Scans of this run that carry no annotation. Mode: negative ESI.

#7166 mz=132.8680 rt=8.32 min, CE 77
strong (>30%): 132.8681
weak (<5%): 86.8130 74.4264 64.2005 59.0141 50.5282

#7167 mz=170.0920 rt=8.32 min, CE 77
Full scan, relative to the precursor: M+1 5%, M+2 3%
strong (>30%): 153.0654 92.2658 72.0097 48.3700 48.3079 42.8646
medium (5-30%): 136.2316 115.6278 79.2906 44.4398 40.6000

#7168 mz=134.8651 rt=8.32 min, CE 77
strong (>30%): 134.8655
weak (<5%): 92.0259 57.0808 48.9051

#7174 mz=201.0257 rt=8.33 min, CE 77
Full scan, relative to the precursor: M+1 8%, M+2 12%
strong (>30%): 59.0139
medium (5-30%): 201.0262 157.0365

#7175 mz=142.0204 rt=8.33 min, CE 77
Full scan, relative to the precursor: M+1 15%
strong (>30%): 60.0171 59.0139
medium (5-30%): 110.9471 76.9043

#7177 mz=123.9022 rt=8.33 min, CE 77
strong (>30%): 123.9023
medium (5-30%): 95.1872 91.7440 66.9797 47.2988

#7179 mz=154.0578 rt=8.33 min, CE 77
strong (>30%): 47.9995
medium (5-30%): 77.0844

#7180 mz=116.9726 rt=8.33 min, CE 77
strong (>30%): 73.0299
medium (5-30%): 77.0714 62.9997 59.0140

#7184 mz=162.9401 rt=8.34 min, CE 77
strong (>30%): 61.9885
medium (5-30%): 80.1861 45.9936
weak (<5%): 101.8147 77.0212 50.7396 48.4514

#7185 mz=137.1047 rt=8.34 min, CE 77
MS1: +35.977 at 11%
strong (>30%): 137.1048
medium (5-30%): 93.0466 51.0127
weak (<5%): 125.8982

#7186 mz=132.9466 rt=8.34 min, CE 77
strong (>30%): 127.0383 107.1170

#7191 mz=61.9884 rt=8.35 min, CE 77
strong (>30%): 61.9885
medium (5-30%): 45.9935

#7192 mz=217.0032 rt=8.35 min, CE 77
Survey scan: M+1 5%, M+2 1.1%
strong (>30%): 174.9927 59.0139
medium (5-30%): 217.0018

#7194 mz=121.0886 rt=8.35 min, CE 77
strong (>30%): 121.0890
medium (5-30%): 80.0261 65.9244

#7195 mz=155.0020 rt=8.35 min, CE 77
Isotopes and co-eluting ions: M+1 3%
strong (>30%): 113.4095 77.5344 67.7768 67.1997 48.6381

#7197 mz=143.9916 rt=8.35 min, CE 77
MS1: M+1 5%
strong (>30%): 61.9884
medium (5-30%): 133.8041 94.1387 76.9398 52.3731 41.2020

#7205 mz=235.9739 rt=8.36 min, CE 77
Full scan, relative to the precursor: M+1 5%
strong (>30%): 59.0139
medium (5-30%): 77.7542

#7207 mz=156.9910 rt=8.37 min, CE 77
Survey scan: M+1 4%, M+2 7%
strong (>30%): 59.0139

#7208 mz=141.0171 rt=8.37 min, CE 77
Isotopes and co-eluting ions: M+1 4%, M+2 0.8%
strong (>30%): 59.0139

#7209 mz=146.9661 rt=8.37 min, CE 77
strong (>30%): 61.9884
weak (<5%): 45.9936

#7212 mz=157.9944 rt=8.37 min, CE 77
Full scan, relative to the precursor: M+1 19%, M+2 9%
strong (>30%): 60.0173 59.0141 57.9758
medium (5-30%): 65.2416 52.8386 52.4406

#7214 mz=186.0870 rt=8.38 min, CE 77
strong (>30%): 186.0847 156.8532 156.8348 142.8329 117.9685 56.9409

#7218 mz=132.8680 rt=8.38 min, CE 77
strong (>30%): 132.8681
weak (<5%): 78.1174 72.0472 63.8603 57.0349 51.3128 41.4052

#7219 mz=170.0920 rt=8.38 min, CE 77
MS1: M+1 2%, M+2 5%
strong (>30%): 170.0925 153.0656 137.9168 72.0094

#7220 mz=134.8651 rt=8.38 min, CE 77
strong (>30%): 134.8657
weak (<5%): 50.0441 42.9541

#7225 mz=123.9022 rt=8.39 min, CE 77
strong (>30%): 123.9023
medium (5-30%): 111.2906 95.5060 63.0654 62.4472 44.8888

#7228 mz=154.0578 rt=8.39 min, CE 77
strong (>30%): 47.9995
medium (5-30%): 125.2596 109.1662 76.5236 62.3047 48.5068 45.1520

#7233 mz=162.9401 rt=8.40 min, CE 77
strong (>30%): 61.9884
weak (<5%): 154.1005 101.0728 59.9483

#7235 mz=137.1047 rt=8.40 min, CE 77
strong (>30%): 137.1048
medium (5-30%): 47.7371 42.6948 40.7188

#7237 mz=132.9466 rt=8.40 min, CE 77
strong (>30%): 122.4547 104.6552 83.4894 71.1046 63.5424 57.6125

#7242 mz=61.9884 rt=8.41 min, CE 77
strong (>30%): 61.9885
medium (5-30%): 45.9935

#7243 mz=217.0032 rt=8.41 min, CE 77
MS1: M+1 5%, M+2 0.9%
strong (>30%): 59.0139
medium (5-30%): 217.0023 174.9930

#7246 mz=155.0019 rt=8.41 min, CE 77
strong (>30%): 87.4684 66.7750 54.5885

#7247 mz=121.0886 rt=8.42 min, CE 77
strong (>30%): 121.0886
medium (5-30%): 94.0465 54.3673 49.5548

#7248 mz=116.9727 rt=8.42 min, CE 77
strong (>30%): 73.0297
medium (5-30%): 99.9265 99.0097

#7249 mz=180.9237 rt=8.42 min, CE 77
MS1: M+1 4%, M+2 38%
strong (>30%): 83.0253
medium (5-30%): 100.8853 64.3669

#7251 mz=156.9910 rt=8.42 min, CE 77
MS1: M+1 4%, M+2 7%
strong (>30%): 59.0139

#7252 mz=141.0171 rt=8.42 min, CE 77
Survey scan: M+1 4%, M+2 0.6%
strong (>30%): 59.0139

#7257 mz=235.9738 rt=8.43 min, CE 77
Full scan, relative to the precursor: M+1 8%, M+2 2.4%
strong (>30%): 59.0139
medium (5-30%): 216.5251 112.8363 101.8179 55.8176 50.0775

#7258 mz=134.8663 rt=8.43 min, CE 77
strong (>30%): 134.8655
weak (<5%): 127.5386 106.3139 82.1679 65.0144 64.6550 61.4090 44.9768

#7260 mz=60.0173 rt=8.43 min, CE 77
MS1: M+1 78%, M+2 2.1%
strong (>30%): 60.0173

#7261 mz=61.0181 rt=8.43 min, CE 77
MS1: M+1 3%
strong (>30%): 61.0182

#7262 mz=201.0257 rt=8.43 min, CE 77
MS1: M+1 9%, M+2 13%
strong (>30%): 59.0139
medium (5-30%): 157.0356
weak (<5%): 201.0256

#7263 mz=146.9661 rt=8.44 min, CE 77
strong (>30%): 61.9884
weak (<5%): 45.9935

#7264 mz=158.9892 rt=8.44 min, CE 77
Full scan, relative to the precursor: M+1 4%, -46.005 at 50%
strong (>30%): 59.0139
medium (5-30%): 146.2000 141.5618 116.9292 95.8879 65.6939 61.6850 47.3798

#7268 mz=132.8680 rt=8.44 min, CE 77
strong (>30%): 132.8680
weak (<5%): 48.8686

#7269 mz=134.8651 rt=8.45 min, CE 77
strong (>30%): 134.8656
weak (<5%): 40.9307

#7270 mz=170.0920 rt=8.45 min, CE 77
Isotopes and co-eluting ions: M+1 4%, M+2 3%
strong (>30%): 170.0920 153.0659 89.3428 72.0093 45.3079

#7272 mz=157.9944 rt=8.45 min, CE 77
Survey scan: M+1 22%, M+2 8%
strong (>30%): 115.2686 76.5136 60.0173 59.0140 57.9758

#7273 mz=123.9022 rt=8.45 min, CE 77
strong (>30%): 123.9023
medium (5-30%): 73.7489 70.9772 52.3867

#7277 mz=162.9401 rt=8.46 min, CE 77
strong (>30%): 61.9885
medium (5-30%): 158.4303 131.4870 111.9011 81.5823 61.6852 41.6143

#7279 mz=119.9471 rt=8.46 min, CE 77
strong (>30%): 61.9885
medium (5-30%): 57.1489 50.7274

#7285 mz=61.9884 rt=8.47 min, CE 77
strong (>30%): 61.9885
medium (5-30%): 45.9935

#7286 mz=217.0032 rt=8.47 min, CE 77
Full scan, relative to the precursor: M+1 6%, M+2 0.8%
strong (>30%): 59.0139
medium (5-30%): 217.0040 174.9928

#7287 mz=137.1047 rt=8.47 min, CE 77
strong (>30%): 137.1048
medium (5-30%): 93.0349
weak (<5%): 111.1644 100.6147 56.6957 54.6310 43.1066

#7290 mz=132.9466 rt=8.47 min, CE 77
strong (>30%): 96.5828 89.2989 69.4065 67.1994 44.1316

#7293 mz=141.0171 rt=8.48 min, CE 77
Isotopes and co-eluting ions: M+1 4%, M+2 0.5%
strong (>30%): 59.0139

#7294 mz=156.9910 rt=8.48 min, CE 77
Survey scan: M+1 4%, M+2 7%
strong (>30%): 59.0139

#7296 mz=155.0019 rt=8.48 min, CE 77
strong (>30%): 108.2142 84.6092 82.4613 73.1648 59.7259 56.4029 52.7427 49.8442 48.8149 43.5613 42.4009

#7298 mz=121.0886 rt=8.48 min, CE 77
strong (>30%): 121.0886
medium (5-30%): 102.7734 64.0209

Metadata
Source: Escherichia coli
Instrument: Thermo Orbitrap Exploris 240
Material: bacterial cell pellet
Dose: 4x MIC
Strain: clinical isolate
Time: 4 h
Project: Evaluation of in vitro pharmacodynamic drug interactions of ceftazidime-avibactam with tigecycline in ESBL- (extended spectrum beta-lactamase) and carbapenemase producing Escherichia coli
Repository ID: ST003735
